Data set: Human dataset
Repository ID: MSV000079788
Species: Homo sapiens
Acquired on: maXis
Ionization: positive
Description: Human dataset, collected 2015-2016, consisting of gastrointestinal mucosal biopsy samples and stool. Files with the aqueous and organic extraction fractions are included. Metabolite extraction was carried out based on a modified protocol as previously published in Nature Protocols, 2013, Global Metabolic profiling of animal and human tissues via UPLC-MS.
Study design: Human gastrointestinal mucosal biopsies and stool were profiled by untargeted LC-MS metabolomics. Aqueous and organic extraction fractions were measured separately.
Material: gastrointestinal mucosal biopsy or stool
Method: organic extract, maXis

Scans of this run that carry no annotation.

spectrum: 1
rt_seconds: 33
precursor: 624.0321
x: [622.029,558.015,540.004,477.988,475.991,393.968]
intensity: [100.0,3.7,12.3,4.8,3.5,3.4]

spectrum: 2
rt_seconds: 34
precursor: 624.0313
x: [622.029,558.014,540.004,477.987]
intensity: [100.0,3.6,11.1,4.4]

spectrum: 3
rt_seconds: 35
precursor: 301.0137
x: [223.054,222.063,221.057,219.042,206.028,204.031,187.092,186.089,185.082,170.071,169.063,159.078,108.068,107.060]
intensity: [21.8,9.2,51.0,11.6,6.7,17.0,12.2,100.0,54.4,6.8,12.4,3.7,18.8,15.2]

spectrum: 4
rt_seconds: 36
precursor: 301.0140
x: [223.055,222.062,221.057,219.043,206.028,204.031,187.092,186.089,185.082,170.068,169.064,159.078,108.069,107.061]
intensity: [14.6,9.1,59.5,14.5,5.3,17.7,16.8,100.0,59.7,9.8,12.1,5.0,25.9,13.8]

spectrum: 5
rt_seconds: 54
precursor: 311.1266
x: [299.104,281.096,234.064,216.053,204.033,198.094,198.044,188.059,186.019,170.048,159.061,152.040,150.055,114.092]
intensity: [46.0,30.5,25.4,100.0,15.6,45.6,60.1,16.5,25.4,62.8,46.3,17.9,34.7,51.9]

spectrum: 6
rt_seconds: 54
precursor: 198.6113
x: [188.052,186.020,185.031,184.001,170.049,169.012,168.010,152.083,152.037,151.077,150.058,137.041,114.091,97.967]
intensity: [27.1,100.0,15.4,15.4,50.6,25.3,19.6,14.3,22.7,24.2,18.6,14.5,34.9,21.4]

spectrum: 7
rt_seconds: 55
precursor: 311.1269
x: [300.106,299.105,281.094,216.053,206.099,198.094,198.043,188.059,186.021,170.048,159.060,152.037,150.056,114.092]
intensity: [20.5,100.0,34.9,72.7,18.0,90.3,97.9,31.7,25.5,48.3,83.6,51.0,33.7,72.1]

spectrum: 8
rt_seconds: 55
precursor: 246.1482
x: [206.069,199.111,188.059,171.051,170.048,160.081,152.079,152.038,151.075,142.070,136.073,133.065,114.092,96.081]
intensity: [13.5,5.8,40.6,6.0,52.5,31.1,4.4,38.9,100.0,31.1,83.7,23.0,15.6,7.5]

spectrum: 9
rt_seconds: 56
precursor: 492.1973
x: [397.124,379.113,303.138,302.052,301.143,285.126,284.041,283.132,266.031,265.985,265.121,208.065,190.054,172.044]
intensity: [35.4,51.2,84.1,47.9,23.7,67.5,45.8,62.2,29.1,19.8,35.5,60.0,89.7,100.0]

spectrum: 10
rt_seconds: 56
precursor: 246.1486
x: [206.069,199.113,188.059,171.050,170.048,160.080,152.075,152.038,151.075,142.070,136.073,133.065,130.052,114.091]
intensity: [10.6,10.8,43.0,6.8,75.5,27.8,6.7,55.7,100.0,31.1,70.4,15.6,5.7,15.5]

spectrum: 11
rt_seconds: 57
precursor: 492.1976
x: [397.124,379.113,303.138,302.051,301.141,285.128,284.041,283.996,283.132,266.029,265.121,208.065,190.055,172.044]
intensity: [22.6,36.4,63.5,41.7,21.0,71.8,43.4,18.2,61.3,25.0,17.2,57.7,94.5,100.0]

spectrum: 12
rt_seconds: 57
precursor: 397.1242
x: [305.113,300.109,299.105,285.131,265.126,206.028,205.036,190.053,188.016,187.027,152.038,141.961,136.074,115.959]
intensity: [28.7,49.1,100.0,32.0,34.9,81.9,29.5,51.2,44.2,50.4,39.8,27.9,45.0,64.1]

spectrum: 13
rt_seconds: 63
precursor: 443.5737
x: [328.104,301.106,300.107,299.104,285.089,283.095,282.097,281.093,234.028,233.034,232.025,214.016,188.039,170.026]
intensity: [29.5,40.9,100.0,86.0,28.1,50.8,58.9,34.5,18.5,19.7,34.6,29.4,17.2,33.3]

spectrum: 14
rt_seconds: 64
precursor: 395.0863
x: [300.109,299.106,297.108,285.127,281.093,253.088,224.032,206.026,196.017,190.055,188.036,188.017,158.014,136.075]
intensity: [20.2,100.0,16.8,15.9,44.0,17.5,15.7,47.8,18.2,15.6,25.2,34.6,18.1,24.9]

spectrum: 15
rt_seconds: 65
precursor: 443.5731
x: [328.104,303.100,301.106,300.107,299.105,285.090,283.095,282.099,281.091,233.034,232.025,215.018,214.017,170.026]
intensity: [23.1,18.1,42.1,100.0,47.7,21.2,37.8,31.7,32.0,23.8,28.9,32.1,50.1,31.4]

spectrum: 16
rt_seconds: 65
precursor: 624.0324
x: [622.029,558.015,540.004,477.988,475.992,393.969]
intensity: [100.0,3.8,12.1,4.7,3.6,3.0]

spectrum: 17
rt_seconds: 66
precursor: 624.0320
x: [622.029,558.015,540.005,477.988]
intensity: [100.0,5.0,11.8,6.4]

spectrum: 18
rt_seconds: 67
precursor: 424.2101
x: [329.137,312.128,311.127,235.067,234.064,217.057,216.054,199.046,198.043,188.060,170.049,152.038]
intensity: [4.8,3.1,32.3,4.0,28.9,9.3,90.6,5.8,100.0,3.9,7.2,7.1]

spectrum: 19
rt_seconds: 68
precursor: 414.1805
x: [319.113,303.091,301.139,301.098,299.104,283.130,280.083,232.096,224.037,206.026,188.055,188.014,170.049,152.033]
intensity: [23.5,16.2,39.8,28.7,57.8,17.0,15.9,14.1,44.2,100.0,26.6,61.8,40.2,17.2]

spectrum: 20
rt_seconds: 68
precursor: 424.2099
x: [329.137,312.129,311.127,234.065,217.057,216.054,199.046,198.043,188.059,170.048,152.038]
intensity: [6.4,3.7,20.2,26.6,5.7,100.0,5.9,89.4,7.6,6.2,7.2]

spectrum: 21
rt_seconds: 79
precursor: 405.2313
x: [341.230,267.870,245.090,203.083,201.123,189.064,188.114,187.101,173.129,170.047,159.091,156.078,126.003,106.052]
intensity: [16.8,10.9,14.9,11.2,25.5,10.7,10.6,14.8,100.0,19.1,35.9,10.7,10.7,10.7]

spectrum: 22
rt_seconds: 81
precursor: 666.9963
x: [665.385,653.980,623.026,622.024,602.021,582.021,540.014,475.990,460.348,437.905,359.256,313.930,282.074,172.044]
intensity: [13.9,11.6,25.1,100.0,24.9,13.3,24.1,12.5,13.9,12.2,12.5,11.8,11.4,13.1]

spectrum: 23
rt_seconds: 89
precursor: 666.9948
x: [658.190,657.003,624.042,623.026,622.170,622.027,602.019,558.009,402.034,396.952,368.943,230.925,227.924,101.112]
intensity: [9.0,8.1,10.1,15.9,13.9,100.0,10.3,9.7,8.9,9.0,8.6,8.7,8.6,9.8]

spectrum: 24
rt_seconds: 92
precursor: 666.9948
x: [646.985,623.027,622.024,602.017,560.079,558.016,540.997,540.002,522.718,496.892,413.971,393.968,331.958,252.850]
intensity: [10.4,29.2,100.0,18.8,8.1,9.4,9.0,23.0,8.2,8.2,7.7,7.7,7.7,7.7]

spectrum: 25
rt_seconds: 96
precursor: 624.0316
x: [622.029,558.014,540.004,477.987,393.969]
intensity: [100.0,4.0,12.2,5.7,3.4]

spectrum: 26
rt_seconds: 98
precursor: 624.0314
x: [622.029,558.015,540.004,477.988,475.993]
intensity: [100.0,4.0,12.5,4.8,3.1]

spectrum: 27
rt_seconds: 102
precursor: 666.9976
x: [623.026,622.026,602.020,582.028,574.690,558.547,540.015,531.082,471.767,428.925,396.937,314.163,208.077,190.965]
intensity: [34.9,100.0,16.5,12.4,11.4,11.4,16.3,12.6,13.0,12.4,12.6,13.7,13.5,12.2]

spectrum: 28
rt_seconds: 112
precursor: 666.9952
x: [623.031,622.027,602.018,558.019,553.335,539.999,509.407,503.667,446.911,445.055,413.990,358.198,296.972,177.995]
intensity: [22.0,100.0,16.5,15.7,11.6,24.1,14.0,12.1,11.8,14.0,13.3,12.0,12.1,14.0]

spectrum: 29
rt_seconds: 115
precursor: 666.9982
x: [623.025,622.024,602.014,582.007,558.133,539.997,519.628,477.987,472.172,432.159,431.969,299.873,266.904,175.050]
intensity: [19.3,100.0,20.7,11.3,11.1,25.4,12.1,10.5,12.5,15.4,12.0,10.5,11.6,10.5]

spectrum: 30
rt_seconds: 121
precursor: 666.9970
x: [623.975,623.025,622.026,602.026,562.004,554.996,541.878,525.540,477.973,393.982,393.215,319.857,254.931,129.101]
intensity: [15.6,35.9,100.0,37.4,19.8,16.1,14.1,16.8,27.0,13.9,13.9,16.1,14.6,14.9]

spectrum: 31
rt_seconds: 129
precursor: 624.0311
x: [622.028,558.013,540.004,477.988,475.991]
intensity: [100.0,4.1,11.1,5.0,3.1]

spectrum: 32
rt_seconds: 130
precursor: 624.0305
x: [622.028,558.015,540.004,477.987]
intensity: [100.0,3.9,11.8,5.4]

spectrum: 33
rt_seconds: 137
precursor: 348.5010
x: [341.186,254.104,240.133,238.110,237.111,220.100,218.128,201.124,171.080,159.077,149.073,135.080,121.040,58.061]
intensity: [53.1,60.2,60.2,64.1,100.0,56.2,60.9,53.1,53.9,53.9,54.7,57.0,68.0,56.2]

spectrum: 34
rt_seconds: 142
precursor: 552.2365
x: [533.224,319.149,318.149,282.126,221.100,208.107,207.102,203.092,199.096,181.090,171.102,144.077,120.074,120.059]
intensity: [17.3,25.1,100.0,21.1,61.0,25.7,34.9,18.0,74.8,17.2,65.7,19.0,25.5,28.9]

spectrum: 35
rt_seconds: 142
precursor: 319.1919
x: [294.149,277.124,260.095,235.107,234.122,225.157,218.081,217.098,213.122,175.109,140.074,120.074,110.066,95.058]
intensity: [13.1,28.0,11.6,14.7,11.5,17.1,17.1,12.1,56.9,13.8,25.3,17.1,100.0,13.9]

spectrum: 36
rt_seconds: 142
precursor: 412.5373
x: [352.183,350.200,276.145,256.145,251.136,237.121,193.086,187.098,181.124,155.111,136.069,129.095,127.082,110.065]
intensity: [42.0,51.2,40.4,31.4,30.5,83.2,75.1,48.4,36.4,45.3,100.0,37.3,31.8,60.2]

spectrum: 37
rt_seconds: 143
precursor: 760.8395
x: [612.297,541.267,444.219,431.153,413.142,408.200,360.120,343.112,342.110,241.067,240.121,213.076,169.088,141.095]
intensity: [24.0,14.5,32.1,14.5,59.4,16.1,24.9,18.3,100.0,32.2,51.6,27.0,44.6,15.0]

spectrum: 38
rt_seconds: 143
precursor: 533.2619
x: [426.206,398.211,331.142,313.131,290.153,244.116,226.107,216.121,203.125,201.113,187.098,174.120,173.118,145.053]
intensity: [28.2,20.6,30.8,66.5,21.6,58.0,27.9,19.9,33.7,67.1,21.4,23.8,100.0,20.4]

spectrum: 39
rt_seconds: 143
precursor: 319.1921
x: [294.150,288.188,277.129,251.168,235.107,232.110,225.157,219.086,190.119,120.076,112.082,111.072,110.064,93.040]
intensity: [38.3,19.0,33.1,15.8,34.2,17.9,27.7,16.0,17.1,27.1,29.2,24.0,100.0,26.3]

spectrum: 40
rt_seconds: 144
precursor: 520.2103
x: [276.153,244.150,232.078,212.094,198.075,159.069,141.057,133.054,131.072,129.096,120.074,113.066,110.067,101.065]
intensity: [36.8,18.2,20.9,26.4,100.0,24.5,93.0,25.7,32.1,87.3,58.1,32.1,22.5,18.0]

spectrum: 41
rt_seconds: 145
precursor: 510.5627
x: [488.265,417.230,337.183,304.150,269.115,267.112,266.115,248.103,181.101,175.112,173.086,158.087,136.071,110.067]
intensity: [47.9,25.7,26.9,30.7,24.0,22.3,29.2,23.5,26.7,60.4,35.9,27.0,100.0,70.3]

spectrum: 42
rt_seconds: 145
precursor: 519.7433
x: [374.223,276.158,259.129,258.099,216.089,198.079,159.071,145.054,141.061,133.055,131.077,129.098,120.076,113.067]
intensity: [22.8,31.1,20.3,16.5,35.1,100.0,47.2,30.7,67.1,18.3,33.8,97.7,35.7,18.6]

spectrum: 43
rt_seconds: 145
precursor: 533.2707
x: [444.228,426.218,331.147,327.154,313.137,244.118,226.110,216.127,213.115,203.130,201.116,187.101,173.122,145.056]
intensity: [17.7,20.5,33.5,18.0,61.9,61.0,17.5,21.7,18.6,17.1,63.4,22.1,100.0,22.7]

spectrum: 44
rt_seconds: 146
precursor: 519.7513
x: [374.228,276.163,232.086,216.092,198.082,159.072,153.062,145.058,141.062,133.057,131.079,129.099,120.077,113.068]
intensity: [17.5,34.2,15.9,30.6,100.0,36.4,18.3,21.9,80.2,17.3,22.0,87.9,46.8,16.4]

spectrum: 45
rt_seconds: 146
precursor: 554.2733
x: [407.145,336.110,292.121,279.090,276.148,258.140,256.157,193.093,185.123,157.129,147.108,143.078,136.072,129.099]
intensity: [14.4,31.8,15.5,15.6,20.8,12.1,38.7,18.8,80.6,100.0,18.8,14.7,37.8,18.0]

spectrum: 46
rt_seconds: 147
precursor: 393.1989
x: [393.200,315.185,312.157,280.126,226.148,182.036,167.076,155.117,154.907,143.113,136.072,129.100,112.083,103.050]
intensity: [100.0,18.5,16.2,19.0,19.7,16.0,15.7,17.7,14.7,19.0,30.3,16.7,16.8,19.8]

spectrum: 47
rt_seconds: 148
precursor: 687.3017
x: [622.276,522.217,521.717,436.219,421.680,365.184,337.188,261.136,201.082,185.123,157.130,148.056,110.068,102.053]
intensity: [51.4,58.0,95.6,50.9,34.8,44.2,42.9,100.0,34.3,33.8,39.2,85.0,36.0,40.4]

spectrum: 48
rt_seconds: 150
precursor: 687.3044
x: [622.278,521.718,436.218,365.185,337.190,261.138,201.083,185.123,157.130,148.056,136.074,130.048,110.069,102.054]
intensity: [24.9,50.4,34.0,25.7,49.3,71.3,29.2,38.9,50.9,100.0,29.5,31.5,49.3,46.7]

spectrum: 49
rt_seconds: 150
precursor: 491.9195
x: [441.232,396.217,301.142,244.159,243.129,226.151,199.066,189.084,187.102,186.119,157.056,147.109,132.100,129.100]
intensity: [22.8,24.5,21.1,100.0,26.9,23.4,25.9,22.4,22.1,26.0,21.0,21.9,24.5,66.7]

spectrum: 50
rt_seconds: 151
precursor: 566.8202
x: [272.155,254.144,248.118,231.093,230.108,216.130,213.082,202.124,201.119,174.127,173.124,129.100,120.063,101.069]
intensity: [8.9,17.1,16.4,26.8,40.7,19.2,17.2,8.0,44.8,12.8,100.0,14.2,12.2,11.7]

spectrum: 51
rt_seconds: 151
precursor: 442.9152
x: [386.169,358.176,345.186,344.186,330.156,299.164,272.128,248.154,230.145,217.076,189.083,169.129,141.099,129.099]
intensity: [29.6,28.5,31.2,100.0,43.9,25.0,36.3,38.1,27.5,77.6,42.8,24.0,35.2,56.5]

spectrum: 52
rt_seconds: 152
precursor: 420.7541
x: [397.199,369.205,307.670,300.149,285.120,284.117,256.122,218.144,199.176,187.067,155.078,147.110,130.084,129.100]
intensity: [23.5,22.4,27.2,33.8,18.7,100.0,30.1,43.5,56.1,32.6,82.2,40.4,20.6,41.4]

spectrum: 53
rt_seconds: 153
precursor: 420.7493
x: [397.193,369.198,285.117,284.115,256.123,243.124,218.143,199.174,187.065,155.077,147.109,130.082,129.100,127.081]
intensity: [17.8,23.7,16.7,100.0,23.6,14.1,26.0,43.7,15.7,76.9,18.9,16.8,15.1,20.4]

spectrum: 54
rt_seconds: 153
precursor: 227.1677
x: [190.990,188.052,162.037,161.042,149.090,141.953,139.074,126.964,118.940,115.093,114.089,113.055,111.042,104.136]
intensity: [7.5,7.0,7.0,7.2,7.1,13.2,7.5,8.1,7.5,14.2,100.0,7.1,11.6,7.0]

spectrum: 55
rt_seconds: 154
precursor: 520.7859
x: [414.191,413.188,330.155,284.151,248.152,223.145,217.073,197.122,189.083,169.128,155.077,147.107,127.083,110.068]
intensity: [18.6,47.0,19.2,22.6,33.4,19.7,38.3,23.1,20.1,35.0,59.3,20.1,100.0,25.6]

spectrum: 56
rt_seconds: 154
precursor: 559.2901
x: [358.165,357.163,313.174,252.124,246.136,242.141,229.110,225.117,214.147,201.117,197.122,196.138,129.097,101.067]
intensity: [10.6,45.5,13.4,7.2,15.3,11.5,30.1,11.1,15.3,100.0,13.2,14.6,12.4,23.0]

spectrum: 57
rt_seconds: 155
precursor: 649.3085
x: [557.256,388.186,387.186,376.148,370.193,302.106,259.127,255.113,226.109,223.096,211.135,183.059,172.064,129.099]
intensity: [16.7,25.9,100.0,21.3,16.7,16.7,22.4,30.3,17.3,22.2,18.0,16.6,24.8,16.4]

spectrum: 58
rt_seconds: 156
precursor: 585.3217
x: [343.155,300.186,299.167,298.136,230.146,230.073,213.046,212.063,202.079,195.037,186.085,185.052,169.094,129.101]
intensity: [11.7,36.0,11.0,12.8,42.7,100.0,15.6,10.0,26.9,14.9,10.7,28.5,14.8,48.7]

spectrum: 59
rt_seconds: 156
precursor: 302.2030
x: [264.108,232.829,226.022,205.032,189.120,171.110,151.075,144.118,143.116,133.100,132.101,125.106,110.069,109.062]
intensity: [5.0,4.9,5.1,4.9,82.6,35.1,4.9,13.8,100.0,13.7,95.6,6.6,9.2,7.4]

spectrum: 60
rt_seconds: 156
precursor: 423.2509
x: [361.191,273.159,272.155,260.192,244.125,223.157,201.119,185.125,173.126,147.110,130.085,129.100,117.065,110.069]
intensity: [23.0,20.5,63.7,44.0,26.0,21.6,100.0,42.6,89.3,48.7,21.7,42.8,28.6,41.6]

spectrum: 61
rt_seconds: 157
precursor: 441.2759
x: [299.159,284.185,244.156,242.140,226.145,208.089,200.095,172.102,171.105,147.106,143.111,131.113,130.080,129.097]
intensity: [27.6,32.3,100.0,25.4,13.1,13.6,30.5,16.7,33.0,28.3,20.9,17.8,14.3,26.1]

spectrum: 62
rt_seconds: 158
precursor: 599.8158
x: [526.267,492.270,441.232,413.186,266.138,248.154,240.087,171.106,169.126,155.076,143.111,129.097,120.075,102.050]
intensity: [39.4,85.3,41.1,43.1,38.1,59.3,45.3,44.4,54.5,93.8,50.3,100.0,65.2,42.5]

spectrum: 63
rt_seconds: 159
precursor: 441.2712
x: [313.168,299.153,245.156,244.154,200.092,172.100,171.104,155.074,147.105,143.112,136.070,131.111,130.081,129.096]
intensity: [21.1,70.7,38.3,94.2,56.7,39.4,100.0,34.7,60.6,28.6,25.7,46.3,35.5,53.9]

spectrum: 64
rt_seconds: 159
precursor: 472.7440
x: [428.240,411.211,242.137,231.104,230.115,217.122,197.118,188.138,175.109,171.104,169.124,158.085,143.110,120.075]
intensity: [100.0,28.2,30.1,37.1,24.7,26.2,46.2,25.4,58.5,28.6,44.9,35.3,29.2,30.1]

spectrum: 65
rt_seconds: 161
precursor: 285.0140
x: [219.036,184.070,157.010,156.008,130.013,109.045,108.042,92.048]
intensity: [3.7,3.4,6.4,98.2,13.9,9.5,100.0,13.5]

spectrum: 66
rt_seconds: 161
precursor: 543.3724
x: [543.373,430.290,313.152,293.130,285.015,270.173,242.180,189.119,171.109,156.008,136.073,132.098,129.099,120.076]
intensity: [26.6,25.3,53.4,15.4,16.7,51.1,43.5,14.4,20.9,34.3,15.9,14.2,100.0,19.7]

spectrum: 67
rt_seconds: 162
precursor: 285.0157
x: [157.011,156.008,132.011,130.014,109.046,108.043,92.048]
intensity: [4.5,70.1,3.0,11.9,4.4,100.0,13.5]

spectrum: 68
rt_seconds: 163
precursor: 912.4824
x: [912.481,794.430,793.426,681.349,680.344,567.263,549.250,438.223,351.194,323.199,294.174,252.128,155.078,127.083]
intensity: [100.0,29.2,67.3,26.9,69.0,32.8,16.6,21.7,34.8,34.3,30.2,37.6,36.3,19.4]

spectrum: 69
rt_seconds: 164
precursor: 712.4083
x: [487.247,486.245,397.198,369.205,285.122,284.118,256.123,215.133,205.091,203.135,187.140,155.079,136.073,120.078]
intensity: [19.5,100.0,47.7,18.7,15.9,82.2,10.9,17.6,11.1,10.9,28.3,23.7,16.2,15.7]

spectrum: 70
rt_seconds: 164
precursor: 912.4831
x: [912.484,794.429,793.427,680.344,652.354,626.931,624.936,567.265,351.196,323.203,294.174,252.128,155.078,127.085]
intensity: [100.0,34.9,53.9,76.3,26.9,24.8,35.6,31.5,30.0,26.6,21.5,35.3,32.7,21.9]

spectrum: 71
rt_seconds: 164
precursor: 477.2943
x: [397.198,369.204,331.226,300.148,285.122,284.117,256.123,227.171,218.145,200.180,199.177,155.078,130.083,129.099]
intensity: [28.9,20.6,15.0,21.4,22.6,100.0,23.4,33.8,15.0,13.3,88.3,43.8,12.4,15.8]

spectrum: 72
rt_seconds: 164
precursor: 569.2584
x: [287.012,286.017,285.015,237.118,158.004,157.011,156.008,108.042]
intensity: [19.1,8.1,76.8,5.2,3.9,4.6,100.0,7.7]

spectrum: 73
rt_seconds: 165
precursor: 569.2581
x: [287.012,286.017,285.015,237.118,157.011,156.008,110.069,108.043]
intensity: [15.2,6.2,53.1,5.3,4.9,100.0,4.0,8.4]

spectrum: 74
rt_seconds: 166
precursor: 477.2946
x: [397.199,307.671,285.120,284.118,279.113,256.124,227.169,218.145,199.177,187.063,155.078,130.084,129.099,127.083]
intensity: [45.3,18.4,20.5,100.0,18.7,19.7,64.5,24.2,95.3,18.0,60.1,26.6,20.5,18.4]

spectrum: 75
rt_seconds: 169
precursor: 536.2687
x: [447.252,446.249,359.181,282.137,279.111,252.118,251.115,248.154,206.095,181.093,171.109,147.108,120.078,104.052]
intensity: [17.9,46.3,13.4,14.2,32.2,21.1,100.0,25.9,52.4,20.6,14.8,24.5,77.2,21.8]

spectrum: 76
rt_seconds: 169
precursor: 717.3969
x: [717.395,568.294,515.269,497.256,452.241,426.225,416.238,343.192,313.143,287.168,272.151,244.120,201.118,185.123]
intensity: [44.3,41.0,40.5,42.0,63.7,58.7,46.4,43.8,100.0,43.6,42.8,41.0,49.2,46.4]

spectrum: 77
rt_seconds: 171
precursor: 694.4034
x: [443.259,430.232,388.193,387.193,329.154,254.149,227.105,213.155,199.105,185.165,183.061,172.107,155.078,137.055]
intensity: [19.2,20.3,32.6,60.8,100.0,22.9,30.8,60.6,34.5,37.2,22.0,20.2,33.5,19.1]

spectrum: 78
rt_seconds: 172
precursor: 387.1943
x: [387.197,257.131,256.120,255.117,225.066,223.088,197.078,195.098,183.061,181.083,180.103,179.103,165.049,161.093]
intensity: [51.9,9.7,10.5,100.0,9.3,10.7,16.0,15.0,43.2,15.7,11.6,14.8,13.0,16.9]

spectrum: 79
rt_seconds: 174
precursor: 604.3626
x: [387.198,343.173,273.174,272.175,200.144,187.086,177.112,159.090,155.096,144.080,133.087,130.071,124.080,102.067]
intensity: [64.7,31.6,24.3,40.6,27.6,30.7,66.2,43.9,45.0,44.8,100.0,25.8,25.8,57.4]

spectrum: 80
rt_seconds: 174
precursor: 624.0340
x: [622.032,558.018,540.008,477.991,475.994,393.970]
intensity: [100.0,4.0,11.8,4.7,3.5,3.2]

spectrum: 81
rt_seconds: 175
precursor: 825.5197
x: [825.517,736.469,623.386,599.347,510.300,487.265,486.262,398.214,397.213,369.218,284.128,227.179,199.184,155.084]
intensity: [12.6,6.1,9.4,12.9,7.5,27.5,100.0,8.5,29.3,9.6,45.8,14.7,8.6,6.5]

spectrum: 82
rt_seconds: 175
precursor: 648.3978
x: [552.354,344.189,211.068,201.127,199.108,177.114,166.091,155.099,149.071,144.084,133.086,124.082,123.045,120.084]
intensity: [21.5,25.2,26.5,27.9,23.2,24.1,23.0,24.3,21.2,22.6,100.0,29.6,24.1,29.2]

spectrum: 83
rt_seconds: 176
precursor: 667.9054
x: [622.041,383.207,309.181,251.132,188.106,177.115,155.100,146.092,134.092,133.088,124.082,120.080,111.074,102.068]
intensity: [27.2,22.7,29.2,23.3,27.1,41.6,36.0,20.8,30.2,100.0,45.5,18.6,21.1,32.2]

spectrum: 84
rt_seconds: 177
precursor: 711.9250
x: [313.187,299.207,244.165,215.127,214.120,212.104,188.100,186.122,177.114,166.093,146.094,144.076,140.147,133.087]
intensity: [37.1,33.3,43.1,36.5,100.0,52.1,46.9,40.6,46.4,50.5,42.9,74.4,33.5,97.7]

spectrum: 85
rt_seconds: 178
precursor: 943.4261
x: [943.426,626.279,608.268,495.188,479.215,465.217,461.205,348.126,330.169,319.159,318.155,279.106,251.112,199.101]
intensity: [20.7,15.2,19.6,14.8,16.0,22.1,26.7,16.6,16.3,18.7,100.0,39.6,24.2,20.1]

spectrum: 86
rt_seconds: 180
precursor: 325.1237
x: [325.123,307.151,238.072,227.032,204.005,194.067,193.060,183.040,181.060,165.988,156.062,138.051,123.065,72.899]
intensity: [34.5,10.9,11.4,10.8,10.6,13.1,100.0,75.8,24.7,17.8,10.8,10.9,20.0,11.1]

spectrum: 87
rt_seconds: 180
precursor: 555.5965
x: [437.180,326.122,325.125,244.143,221.111,199.153,177.091,175.072,166.070,146.076,144.060,133.071,124.066,102.056]
intensity: [25.5,24.4,32.2,31.5,31.9,24.9,96.5,23.1,35.7,27.5,42.8,100.0,37.0,25.6]

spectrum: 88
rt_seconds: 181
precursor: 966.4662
x: [839.388,726.320,524.212,513.233,470.269,385.195,357.204,314.165,297.159,296.158,244.134,201.097,200.078,183.088]
intensity: [28.7,39.5,29.4,42.5,29.6,68.1,55.5,47.0,30.6,97.6,100.0,41.0,28.5,29.2]

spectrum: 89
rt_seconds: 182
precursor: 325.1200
x: [323.140,291.079,285.021,258.019,257.005,250.056,249.049,243.999,223.049,209.040,205.029,193.058,187.995,133.047]
intensity: [13.9,100.0,19.1,14.3,15.5,27.4,35.4,26.6,19.8,14.1,13.8,23.4,14.5,19.9]

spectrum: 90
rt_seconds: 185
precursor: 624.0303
x: [622.027,558.013,540.003,477.986]
intensity: [100.0,3.6,11.2,5.4]

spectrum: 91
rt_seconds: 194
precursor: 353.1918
x: [279.157,239.129,235.129,223.093,221.115,181.083,179.103,163.072,141.094,140.995,137.057,123.083,123.040,109.065]
intensity: [19.3,23.1,19.3,100.0,22.8,39.1,32.8,19.6,20.0,16.9,16.3,18.0,25.6,17.1]
